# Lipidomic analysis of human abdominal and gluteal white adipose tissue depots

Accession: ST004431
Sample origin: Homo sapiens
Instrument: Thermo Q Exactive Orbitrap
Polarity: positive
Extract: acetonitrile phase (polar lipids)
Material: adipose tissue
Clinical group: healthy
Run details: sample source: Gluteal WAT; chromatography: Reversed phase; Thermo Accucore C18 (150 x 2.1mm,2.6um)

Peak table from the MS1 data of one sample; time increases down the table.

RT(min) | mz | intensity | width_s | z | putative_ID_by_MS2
0.76 | 316.2118 | 1.4e8 | 8 | - |
0.76 | 485.3591 | 4.3e7 | 8 | - | C26H49N2O6+
0.76 | 346.2226 | 1.3e7 | 8 | - | C17H32NO6+
0.76 | 441.3328 | 1.1e7 | 8 | - | C24H45N2O5+
0.76 | 302.1964 | 1.0e7 | 8 | - |
0.76 | 601.3964 | 4.9e6 | 10 | - |
0.76 | 274.2013 | 8.8e5 | 13 | - |
0.80 | 272.1860 | 9.6e6 | 10 | - | C14H26NO4+
0.80 | 261.1310 | 5.8e6 | 13 | - |
0.80 | 305.1575 | 4.2e6 | 10 | - |
0.80 | 349.1840 | 1.9e6 | 8 | - |
0.80 | 330.2278 | 1.4e6 | 10 | - |
0.80 | 283.1758 | 1.0e6 | 10 | - |
0.80 | 344.2279 | 9.4e5 | 10 | - |
0.80 | 388.2553 | 8.8e5 | 13 | - |
0.80 | 294.2290 | 8.0e5 | 8 | - |
0.80 | 432.2809 | 7.2e5 | 10 | - |
0.80 | 430.9150 | 7.1e5 | 13 | - |
0.80 | 362.9265 | 6.9e5 | 10 | - |
0.84 | 257.1628 | 3.7e8 | 10 | 1 |
0.84 | 491.3365 | 1.7e8 | 10 | - |
0.84 | 273.1367 | 5.1e7 | 10 | 1 |
0.84 | 469.3546 | 1.1e7 | 11 | 1 |
0.84 | 268.1910 | 2.9e6 | 10 | - | C15H26NO3+
0.84 | 357.2152 | 1.8e6 | 11 | - |
0.84 | 284.2201 | 1.1e6 | 8 | - |
0.88 | 251.1759 | 5.2e7 | 11 | 1 | Lidocaine-N-Oxide, C14H22N2O2 [M+H]+
0.88 | 713.4233 | 2.4e6 | 11 | 1 |
0.88 | 393.2518 | 2.4e6 | 11 | - |
0.88 | 430.2444 | 2.1e6 | 13 | - | C21H36NO8+
0.88 | 262.2191 | 1.5e6 | 11 | - |
0.88 | 273.1674 | 7.7e5 | 11 | - |
0.93 | 531.3894 | 7.7e5 | 11 | - |
0.97 | 290.2505 | 5.6e6 | 11 | - |
0.97 | 268.2251 | 1.5e6 | 8 | - |
0.97 | 261.1105 | 1.1e6 | 11 | - |
0.97 | 306.2643 | 9.7e5 | 11 | - |
1.02 | 262.2382 | 9.8e7 | 11 | 1 |
1.02 | 260.2590 | 1.4e7 | 8 | - | C15H34NO2+
1.02 | 441.7888 | 7.3e6 | 24 | 2 |
1.02 | 498.8047 | 3.6e6 | 24 | 2 |
1.02 | 419.7756 | 2.4e6 | 29 | 2 |
1.02 | 514.3130 | 1.3e6 | 13 | - |
1.02 | 882.5697 | 1.2e6 | 21 | 1 |
1.02 | 362.7595 | 9.7e5 | 29 | 2 |
1.02 | 434.7810 | 9.0e5 | 29 | 2 |
1.06 | 393.2865 | 1.7e7 | 8 | - | C21H37N4O3+
1.06 | 376.2599 | 7.5e6 | 8 | - | C21H34N3O3+
1.06 | 421.3180 | 5.3e6 | 8 | - |
1.06 | 384.7726 | 3.4e6 | 35 | 2 |
1.06 | 327.0083 | 2.0e6 | 8 | - |
1.06 | 425.7757 | 1.1e6 | 18 | 2 |
1.06 | 463.8021 | 7.0e5 | 24 | 2 |
1.11 | 274.2745 | 2.0e9 | 10 | 1 | C16H36NO2+
1.11 | 318.3007 | 7.3e7 | 8 | 1 |
1.11 | 286.1441 | 2.3e7 | 11 | 1 | Piperine, C17H19NO3 [M+H]+
1.11 | 459.2475 | 1.2e7 | 10 | 1 |
1.11 | 475.2213 | 6.7e6 | 8 | - |
1.11 | 296.2560 | 2.2e6 | 8 | - |
1.11 | 256.2636 | 1.9e6 | 8 | - |
1.11 | 322.2377 | 1.5e6 | 11 | - |
1.11 | 260.2226 | 1.1e6 | 21 | - |
1.11 | 850.5432 | 1.1e6 | 13 | 1 |
1.11 | 417.3017 | 6.8e5 | 13 | - |
1.11 | 256.8512 | 6.6e5 | 26 | - |
1.11 | 439.3148 | 6.6e5 | 16 | - |
1.15 | 460.2701 | 4.8e7 | 10 | 1 | C26H38NO6+
1.15 | 415.2122 | 4.4e7 | 10 | 1 |
1.15 | 454.2921 | 3.2e7 | 10 | - | C23H40N3O6+
1.15 | 432.2389 | 3.1e7 | 10 | 1 |
1.15 | 318.2814 | 1.5e7 | 13 | 1 |
1.15 | 482.3235 | 7.6e6 | 8 | 1 |
1.15 | 381.2026 | 7.2e6 | 10 | - | C19H29N2O6+
1.15 | 274.2870 | 6.2e6 | 13 | - |
1.15 | 437.1943 | 4.5e6 | 10 | - |
1.15 | 317.2852 | 4.2e6 | 13 | - |
1.15 | 453.1683 | 3.1e6 | 8 | - |
1.15 | 486.2664 | 3.0e6 | 8 | - |
1.15 | 446.2549 | 2.6e6 | 10 | - | C25H36NO6+
1.15 | 649.3856 | 1.8e6 | 10 | - |
1.15 | 458.2347 | 1.1e6 | 13 | - |
1.19 | 728.5162 | 1.2e6 | 16 | 1 |
1.19 | 294.8616 | 1.2e6 | 24 | - |
1.19 | 316.2852 | 1.1e6 | 16 | - |
1.24 | 312.1598 | 9.1e6 | 10 | 1 |
1.24 | 640.4639 | 1.9e6 | 16 | 1 |
1.24 | 684.4906 | 1.7e6 | 13 | 1 |
1.24 | 334.2956 | 1.1e6 | 18 | - |
1.24 | 269.2115 | 8.6e5 | 21 | - |
1.28 | 290.2694 | 1.9e8 | 13 | 1 | C16H36NO3+
1.28 | 425.3171 | 6.2e7 | 10 | 1 | C27H41N2O2+
1.28 | 272.2591 | 1.2e7 | 13 | 1 | C16H34NO2+
1.28 | 288.2539 | 2.0e6 | 13 | - |
1.28 | 596.4379 | 1.9e6 | 16 | 1 |
1.28 | 316.2656 | 1.5e6 | 10 | 1 |
1.28 | 254.2483 | 1.3e6 | 13 | - | C16H32NO+
1.28 | 307.2486 | 9.2e5 | 8 | - | C16H35O5+
1.28 | 338.2473 | 8.7e5 | 8 | 1 |
1.28 | 407.3487 | 7.4e5 | 10 | - |
1.32 | 552.4117 | 2.0e6 | 13 | 1 |
1.32 | 508.3857 | 1.8e6 | 16 | 1 |
1.32 | 286.3108 | 6.6e5 | 11 | - |
1.37 | 288.2904 | 1.4e6 | 13 | 1 | C17H38NO2+
1.37 | 464.3592 | 1.3e6 | 27 | 1 |
1.37 | 327.0786 | 7.6e5 | 11 | - |
1.41 | 304.3003 | 1.7e6 | 11 | 1 | C21H38N [M]+
1.41 | 510.3188 | 8.7e5 | 8 | - |
1.41 | 420.3328 | 7.7e5 | 29 | 1 |
1.50 | 294.2070 | 1.1e7 | 8 | 1 | C17H28NO3+
1.50 | 322.2383 | 7.3e6 | 8 | 1 |
1.50 | 277.1804 | 1.4e6 | 8 | - | C17H25O3+
1.55 | 365.1367 | 1.2e6 | 11 | - |
1.55 | 388.2126 | 9.6e5 | 11 | - |
1.64 | 346.3320 | 6.3e6 | 13 | 1 | C20H44NO3+
1.64 | 386.1619 | 1.8e6 | 11 | - |
1.64 | 267.1960 | 8.4e5 | 11 | 1 | C16H27O3+
1.64 | 312.2649 | 7.7e5 | 11 | - |
1.68 | 302.3053 | 1.1e8 | 11 | 1 |
1.68 | 358.2018 | 4.6e6 | 11 | 1 | C21H28NO4+
1.68 | 335.1258 | 3.8e6 | 11 | 1 |
1.68 | 313.1438 | 3.6e6 | 11 | 1 |
1.68 | 346.3132 | 2.4e6 | 11 | 1 |
1.68 | 351.0999 | 2.3e6 | 11 | - |
1.73 | 288.2539 | 5.0e6 | 11 | 1 | Lauryl diethanolamide, C16H33NO3 [M+H]+
1.73 | 310.2357 | 1.1e6 | 11 | - |
1.82 | 258.2797 | 7.4e6 | 11 | 1 |
1.86 | 267.1726 | 4.9e6 | 8 | 1 | C12H28O4P+
1.86 | 608.3917 | 6.9e5 | 11 | - |
1.90 | 301.1416 | 1.4e7 | 11 | 1 |
1.90 | 318.3008 | 1.3e7 | 13 | 1 |
1.90 | 279.1597 | 8.2e6 | 11 | 1 | C16H23O4+
1.90 | 324.2174 | 3.3e6 | 11 | 1 | C18H30NO4+
1.90 | 317.1156 | 1.8e6 | 11 | 1 |
1.90 | 300.2905 | 1.6e6 | 13 | 1 |
1.90 | 314.3423 | 8.7e5 | 11 | 1 |
1.90 | 468.3907 | 7.5e5 | 11 | 1 |
1.95 | 399.2516 | 1.9e6 | 11 | 1 |
2.04 | 435.1192 | 1.0e6 | 8 | - |
2.12 | 332.3320 | 7.0e5 | 13 | 1 | C23H42N [M]+
2.17 | 273.2545 | 1.9e6 | 11 | 1 | C15H33N2O2+
2.17 | 295.2364 | 7.1e5 | 11 | - |
2.21 | 288.2540 | 1.1e6 | 11 | - | C16H34NO3+
2.21 | 678.4806 | 9.0e5 | 13 | 1 |
2.26 | 494.3257 | 8.0e5 | 13 | 1 |
2.30 | 634.4543 | 1.7e6 | 11 | 1 | Nonoxynol-9, C33H60O10 [M+NH4]+
2.35 | 590.4279 | 2.3e6 | 11 | 1 |
2.35 | 425.2157 | 1.0e6 | 11 | 1 |
2.35 | 403.2338 | 8.0e5 | 11 | - |
2.39 | 258.2434 | 5.5e6 | 11 | 1 | C15H32NO2+
2.39 | 546.4017 | 2.5e6 | 13 | 1 | C29H56NO8+
2.39 | 544.3415 | 1.7e6 | 13 | 1 | LPC 20:4, C28H50NO7P [M+H]+
2.48 | 502.3753 | 2.7e6 | 11 | 1 |
2.48 | 502.2945 | 1.6e6 | 11 | 1 |
2.52 | 520.3414 | 3.8e6 | 11 | 1 | LPC 18:2, C26H50NO7P [M+H]+
2.52 | 458.3488 | 2.7e6 | 11 | 1 |
2.52 | 326.3788 | 1.9e6 | 13 | 1 |
2.52 | 688.5224 | 7.6e5 | 11 | 1 |
2.57 | 398.2336 | 3.7e6 | 8 | 1 |
2.57 | 644.4960 | 1.1e6 | 13 | 1 |
2.61 | 414.3224 | 1.8e6 | 11 | 1 | C23H44NO5+
2.61 | 478.2942 | 6.9e5 | 11 | 1 |
2.66 | 330.3372 | 1.0e7 | 11 | 1 | C20H44NO2+
2.66 | 600.4697 | 1.4e6 | 13 | 1 |
2.66 | 370.2961 | 9.9e5 | 13 | 1 | C21H40NO4+
2.70 | 556.4434 | 1.8e6 | 13 | 1 |
2.70 | 398.3275 | 1.1e6 | 11 | 1 |
2.75 | 688.5224 | 8.0e5 | 11 | 1 |
2.79 | 512.4171 | 2.0e6 | 13 | 1 | C26H58NO8+
2.79 | 342.3737 | 1.2e6 | 13 | 1 |
2.79 | 644.4959 | 1.1e6 | 13 | 1 |
2.79 | 312.2652 | 7.3e5 | 8 | - |
2.83 | 746.4603 | 4.1e6 | 11 | 1 |
2.83 | 356.3530 | 4.0e6 | 11 | 1 |
2.83 | 751.4156 | 3.0e6 | 8 | 1 |
2.83 | 448.4159 | 1.4e6 | 11 | - | C29H54NO2+
2.83 | 443.4218 | 1.3e6 | 13 | 1 | C26H55N2O3+
2.83 | 774.4914 | 1.2e6 | 11 | 1 |
2.83 | 286.3110 | 8.7e5 | 8 | - |
2.83 | 767.3882 | 8.6e5 | 11 | 1 |
2.88 | 600.4696 | 1.6e6 | 11 | 1 | C30H62O10 [M+NH4]+
2.92 | 424.3641 | 3.3e6 | 13 | 1 |
2.92 | 251.0473 | 7.4e5 | 13 | - |
2.97 | 730.4653 | 1.7e7 | 11 | 1 |
2.97 | 735.4203 | 8.5e6 | 11 | 1 |
2.97 | 751.3933 | 4.7e6 | 8 | 1 |
2.97 | 758.4961 | 4.6e6 | 11 | 1 |
2.97 | 556.4431 | 2.0e6 | 11 | 1 |
2.97 | 402.3586 | 1.5e6 | 11 | 1 |
3.01 | 512.4170 | 2.8e6 | 11 | 1 | C26H58NO8+
3.01 | 346.3322 | 1.1e6 | 11 | - |
3.01 | 746.5638 | 9.4e5 | 13 | 1 |
3.06 | 702.5378 | 1.4e6 | 16 | 1 |
3.10 | 468.3907 | 3.2e6 | 11 | 1 |
3.15 | 530.3488 | 2.2e7 | 8 | 1 | C31H48NO6+
3.15 | 502.3175 | 1.8e7 | 8 | 1 | C29H44NO6+
3.15 | 485.2909 | 1.1e7 | 8 | 1 | C29H41O6+
3.15 | 507.2729 | 3.3e6 | 8 | 1 |
3.15 | 556.3452 | 2.9e6 | 8 | 1 |
3.15 | 523.2471 | 2.6e6 | 8 | 1 |
3.15 | 658.5116 | 2.0e6 | 13 | 1 | C33H72NO11+
3.15 | 516.3333 | 1.7e6 | 8 | 1 | C30H46NO6+
3.15 | 528.3141 | 1.4e6 | 8 | 1 |
3.15 | 350.3271 | 7.9e5 | 26 | 1 |
3.15 | 337.2015 | 7.1e5 | 8 | - | C19H29O5+
3.15 | 555.3488 | 7.1e5 | 8 | - |
3.19 | 614.4850 | 2.2e6 | 16 | 1 |
3.28 | 496.3410 | 1.0e7 | 10 | 1 | LPC 16:0, C24H50NO7P [M+H]+
3.28 | 570.4587 | 2.5e6 | 16 | 1 | C29H64NO9+
3.28 | 380.3378 | 2.4e6 | 10 | 1 |
3.28 | 336.3265 | 1.8e6 | 10 | 1 | C22H42NO+
3.28 | 376.3190 | 1.7e6 | 10 | - |
3.28 | 363.3110 | 1.0e6 | 10 | - |
3.28 | 399.3953 | 9.3e5 | 10 | - |
3.32 | 383.2048 | 5.4e6 | 128 | 1 |
3.36 | 529.4003 | 3.1e7 | 10 | 1 | C32H53N2O4+
3.36 | 522.3563 | 3.6e6 | 13 | 1 | LPC 18:1, C26H52NO7P [M+H]+
3.36 | 526.4324 | 3.2e6 | 18 | 1 |
3.36 | 528.3942 | 2.1e6 | 10 | - |
3.36 | 319.2846 | 1.6e6 | 10 | - | Triethylene Glycol Monododecyl Ether, C18H38O4 [M+H]+
3.36 | 336.3112 | 1.6e6 | 13 | 1 |
3.36 | 374.3034 | 1.6e6 | 13 | - |
3.36 | 551.3823 | 1.2e6 | 10 | 1 |
3.41 | 717.4092 | 8.6e6 | 8 | 1 |
3.41 | 352.3211 | 6.6e6 | 11 | 1 | C22H42NO2+
3.41 | 740.4828 | 5.3e6 | 8 | 1 |
3.41 | 482.4058 | 4.1e6 | 13 | 1 |
3.41 | 733.3822 | 2.5e6 | 8 | 1 |
3.41 | 378.2495 | 1.5e6 | 341 | 1 | C18H36NO7+
3.41 | 397.3792 | 1.3e6 | 13 | - |
3.45 | 714.4700 | 1.8e9 | 11 | 1 |
3.45 | 719.4240 | 1.7e8 | 13 | 1 |
3.45 | 742.5000 | 1.2e8 | 13 | 1 |
3.45 | 735.3979 | 6.1e7 | 13 | 1 |
3.45 | 712.4551 | 3.1e7 | 8 | 1 |
3.45 | 473.1925 | 2.6e7 | 8 | 1 |
3.45 | 307.1291 | 2.2e7 | 8 | 1 |
3.45 | 529.2553 | 1.1e7 | 8 | 1 |
3.45 | 585.3177 | 9.6e6 | 8 | 1 |
3.45 | 728.4842 | 9.4e6 | 10 | 1 |
3.45 | 361.2228 | 5.1e6 | 266 | - | Tributyl citrate, C18H32O7 [M+H]+
3.45 | 259.1692 | 3.8e6 | 8 | - |
3.45 | 325.1396 | 1.8e6 | 8 | - |
3.45 | 814.5191 | 1.4e6 | 8 | - |
3.45 | 363.1914 | 1.3e6 | 8 | - |
3.45 | 755.4960 | 1.1e6 | 8 | - |
3.45 | 787.4117 | 1.0e6 | 8 | - |
3.45 | 741.4030 | 9.9e5 | 8 | 1 |
3.45 | 602.3454 | 9.5e5 | 8 | - | C32H48N3O8+
3.45 | 756.5180 | 8.3e5 | 10 | - |
3.45 | 804.4030 | 8.2e5 | 10 | - |
3.45 | 786.5273 | 8.0e5 | 8 | - |
3.45 | 765.4794 | 7.7e5 | 8 | - |
3.45 | 777.3841 | 6.7e5 | 8 | - |
3.50 | 438.3796 | 5.8e6 | 16 | 1 |
3.50 | 487.3531 | 1.1e6 | 10 | 1 |
3.50 | 480.3092 | 9.3e5 | 13 | - | LPE 18:1, C23H46NO7P [M+H]+
3.50 | 275.2583 | 9.1e5 | 10 | - |
3.54 | 674.4643 | 3.1e6 | 8 | 1 |
3.58 | 730.4637 | 1.2e6 | 16 | 1 |
3.58 | 654.3334 | 8.5e5 | 99 | 1 |
3.63 | 394.3534 | 2.0e6 | 16 | 1 | C21H48NO5+
3.63 | 315.2324 | 1.3e6 | 11 | - | C21H31O2+
3.63 | 315.2534 | 7.8e5 | 8 | - |
3.63 | 672.5272 | 6.8e5 | 16 | 1 |
3.67 | 309.3270 | 1.4e6 | 8 | 1 |
3.72 | 480.3462 | 1.9e6 | 14 | 1 | C24H51NO6P+
3.72 | 628.5010 | 9.6e5 | 16 | 1 | C32H70NO10+
3.77 | 485.3613 | 7.7e6 | 11 | 1 |
3.77 | 427.3581 | 4.4e6 | 8 | 1 |
3.77 | 508.4373 | 2.0e6 | 8 | 1 |
3.77 | 445.3687 | 1.8e6 | 8 | 1 | C29H49O3+
3.77 | 430.3901 | 1.1e6 | 19 | 1 | C25H52NO4+
3.77 | 501.3353 | 9.1e5 | 8 | 1 |
3.81 | 471.4533 | 2.6e6 | 14 | 1 |
3.81 | 584.4746 | 1.4e6 | 19 | 1 |
3.81 | 716.4495 | 1.1e6 | 8 | - |
3.85 | 440.4109 | 4.0e6 | 11 | 1 | C27H54NO3+
3.85 | 357.3120 | 1.3e6 | 8 | - | C20H41N2O3+
3.90 | 358.3687 | 3.3e6 | 13 | 1 | C22H48NO2+
3.90 | 540.4484 | 1.7e6 | 19 | 1 |
3.90 | 438.2991 | 8.3e5 | 11 | - | C21H45NO6P+
3.99 | 404.3017 | 1.5e7 | 11 | 1 |
3.99 | 409.2567 | 7.0e6 | 11 | 1 |
3.99 | 432.3329 | 5.6e6 | 11 | 1 |
3.99 | 271.1910 | 3.0e6 | 11 | - | C15H27O4+
3.99 | 425.2308 | 2.7e6 | 11 | - |
3.99 | 496.4221 | 2.3e6 | 19 | 1 |
4.08 | 452.3959 | 3.4e6 | 19 | 1 |
4.12 | 515.2915 | 3.8e6 | 11 | 1 |
4.12 | 263.0088 | 7.4e5 | 11 | - |
4.12 | 532.3182 | 6.6e5 | 11 | - |
4.17 | 300.2906 | 3.3e6 | 13 | 1 | NAE 16:0, C18H37NO2 [M+H]+
4.17 | 408.3696 | 1.2e6 | 19 | 1 |
4.21 | 430.3905 | 1.4e6 | 13 | 1 |
4.26 | 583.4163 | 8.2e5 | 11 | 1 | C40H55O3+
4.34 | 383.2048 | 5.4e6 | 374 | 1 |
4.34 | 554.1780 | 1.1e6 | 11 | 1 |
4.39 | 406.2809 | 3.2e6 | 383 | 1 | C20H40NO7+
4.43 | 515.2916 | 5.4e6 | 11 | 1 |
4.43 | 532.3182 | 1.2e6 | 11 | 1 |
4.43 | 537.2736 | 6.5e5 | 11 | - |
4.61 | 524.3729 | 5.7e6 | 14 | 1 | LPC 18:0, C26H54NO7P [M+H]+
4.70 | 692.3105 | 3.1e6 | 11 | 1 |
4.70 | 697.2659 | 1.0e6 | 8 | - |
4.70 | 364.3430 | 7.0e5 | 11 | 1 |
4.75 | 482.3255 | 7.9e5 | 11 | - |
4.84 | 499.4847 | 6.2e6 | 11 | 1 | C30H63N2O3+
4.97 | 362.2985 | 2.5e6 | 13 | 2 |
4.97 | 723.5895 | 1.2e6 | 13 | 1 |
5.06 | 340.2852 | 3.7e6 | 11 | 2 |
5.06 | 468.3585 | 1.6e6 | 11 | 1 |
5.06 | 679.5633 | 1.0e6 | 11 | 1 |
5.15 | 725.5222 | 7.6e5 | 48 | 2 |
5.19 | 692.3102 | 3.9e6 | 8 | 1 |
5.19 | 697.2655 | 1.6e6 | 8 | 1 |
5.19 | 720.3414 | 9.4e5 | 8 | - |
5.23 | 468.4423 | 1.7e6 | 13 | 1 |
5.23 | 703.5092 | 9.4e5 | 51 | 2 |
5.28 | 681.4960 | 1.2e6 | 45 | 2 |
5.32 | 628.1961 | 1.6e6 | 11 | 1 |
5.32 | 659.4828 | 1.5e6 | 48 | 2 |
5.37 | 565.4053 | 2.3e6 | 19 | - | C40H53O2+
5.37 | 637.4698 | 1.9e6 | 48 | 2 |
5.41 | 615.4567 | 1.8e6 | 53 | 2 |
5.46 | 284.2954 | 1.5e6 | 19 | 1 |
5.46 | 568.4279 | 8.0e5 | 13 | 1 |
5.50 | 593.4436 | 2.1e6 | 42 | 2 |
5.50 | 566.4100 | 1.1e6 | 19 | - |
5.50 | 463.3195 | 8.8e5 | 8 | 1 |
5.50 | 567.4200 | 7.5e5 | 13 | - |
5.54 | 571.4305 | 2.0e6 | 45 | 2 |
5.54 | 328.3216 | 2.0e6 | 11 | 1 |
5.59 | 413.2672 | 1.6e7 | 74 | 1 |
5.59 | 540.4276 | 3.2e6 | 11 | 1 | C31H58NO6+
5.59 | 429.2412 | 3.1e6 | 67 | 1 |
5.59 | 549.4170 | 1.9e6 | 42 | 2 |
5.63 | 436.3432 | 1.1e7 | 77 | 1 | C26H46NO4+
5.68 | 391.2852 | 2.3e7 | 32 | 1 |
5.68 | 527.4043 | 1.4e6 | 53 | 2 |
5.68 | 279.1597 | 1.2e6 | 50 | 1 | C16H23O4+
5.72 | 476.3303 | 1.2e6 | 50 | 1 |
5.72 | 362.2263 | 1.0e6 | 263 | - |
5.72 | 554.4795 | 9.0e5 | 16 | 1 |
5.72 | 459.3034 | 8.5e5 | 50 | 1 |
5.77 | 510.4532 | 1.5e6 | 11 | 1 |
5.77 | 505.3911 | 1.2e6 | 45 | 2 |
5.77 | 483.3783 | 8.5e5 | 45 | 2 |
5.81 | 371.3164 | 1.0e7 | 13 | 1 | Di(2-ethylhexyl) adipate, C22H42O4 [M+H]+
5.81 | 393.2985 | 8.4e6 | 11 | 1 |
5.81 | 416.3744 | 5.5e6 | 11 | 1 |
5.81 | 388.3432 | 1.4e6 | 13 | 1 | C22H42O4 [M+NH4]+
5.81 | 409.2724 | 8.1e5 | 13 | 1 |
5.85 | 451.3194 | 3.9e7 | 8 | 1 |
5.85 | 473.3014 | 2.0e7 | 11 | 1 |
5.85 | 496.3774 | 1.5e7 | 8 | 1 |
5.85 | 489.2754 | 1.7e6 | 8 | - |
5.85 | 482.3615 | 1.3e6 | 8 | - |
5.85 | 499.2971 | 9.6e5 | 8 | - |
5.85 | 522.3737 | 9.3e5 | 8 | - |
5.85 | 527.5159 | 8.9e5 | 11 | 1 |
5.85 | 477.3157 | 6.9e5 | 8 | - |
5.94 | 504.3617 | 1.1e6 | 58 | 1 |
6.03 | 463.3795 | 1.3e6 | 10 | - |
6.12 | 934.6426 | 3.3e6 | 10 | 1 |
6.12 | 955.5717 | 1.8e6 | 8 | 1 |
6.12 | 939.5978 | 1.2e6 | 8 | 1 |
6.20 | 368.4259 | 3.3e6 | 56 | 1 |
6.20 | 702.2155 | 1.2e6 | 11 | 1 |
6.34 | 354.3011 | 1.8e6 | 11 | 2 |
6.34 | 376.3150 | 9.6e5 | 13 | 2 |
6.38 | 441.2986 | 2.0e6 | 59 | 1 |
6.43 | 464.3750 | 1.1e6 | 56 | 1 |
6.43 | 822.4837 | 7.1e5 | 11 | - |
6.47 | 565.4055 | 2.8e6 | 11 | 1 | Canthaxanthin (Euglenanone), C40H52O2 [M+H]+
6.52 | 419.3166 | 1.6e6 | 74 | 1 | C26H43O4+
6.61 | 503.3298 | 1.6e6 | 11 | 1 |
6.61 | 548.3879 | 9.0e5 | 11 | - |
6.79 | 312.3267 | 9.0e5 | 59 | 1 |
6.83 | 509.3253 | 6.8e5 | 35 | - |
6.92 | 338.3424 | 3.5e6 | 11 | 1 | C22H44NO+
6.92 | 455.3143 | 8.1e5 | 40 | 1 |
6.92 | 360.3244 | 6.8e5 | 11 | - |
7.01 | 488.3959 | 3.1e6 | 35 | 1 |
7.01 | 493.3512 | 2.5e6 | 35 | 1 |
7.01 | 516.4272 | 2.0e6 | 37 | 1 | C29H54O6 [M+NH4]+
7.14 | 552.1982 | 1.2e6 | 27 | 1 |
7.18 | 568.4585 | 1.9e6 | 13 | 1 | C33H62NO6+
7.18 | 776.2339 | 1.0e6 | 11 | 1 |
7.18 | 673.5294 | 9.7e5 | 13 | 1 | SM 32:2;O2, C37H73N2O6P [M+H]+
7.36 | 492.4060 | 2.1e6 | 43 | 1 |
7.45 | 469.3301 | 4.9e6 | 40 | 1 |
7.45 | 447.3479 | 3.6e6 | 43 | 1 |
7.45 | 485.3041 | 1.1e6 | 27 | 1 |
7.63 | 469.3661 | 3.6e6 | 11 | 1 |
7.63 | 429.3738 | 2.6e6 | 11 | 1 | C29H49O2+
7.63 | 448.3922 | 9.0e5 | 11 | 1 |
8.11 | 540.4275 | 8.0e5 | 21 | 1 |
8.16 | 516.4272 | 7.6e6 | 19 | 1 | C29H54O6 [M+NH4]+
8.16 | 521.3823 | 6.9e6 | 16 | 1 | C29H54O6 [M+Na]+
8.16 | 902.5770 | 5.2e6 | 11 | 1 | PI 38:5, C47H81O13P [M+NH4]+
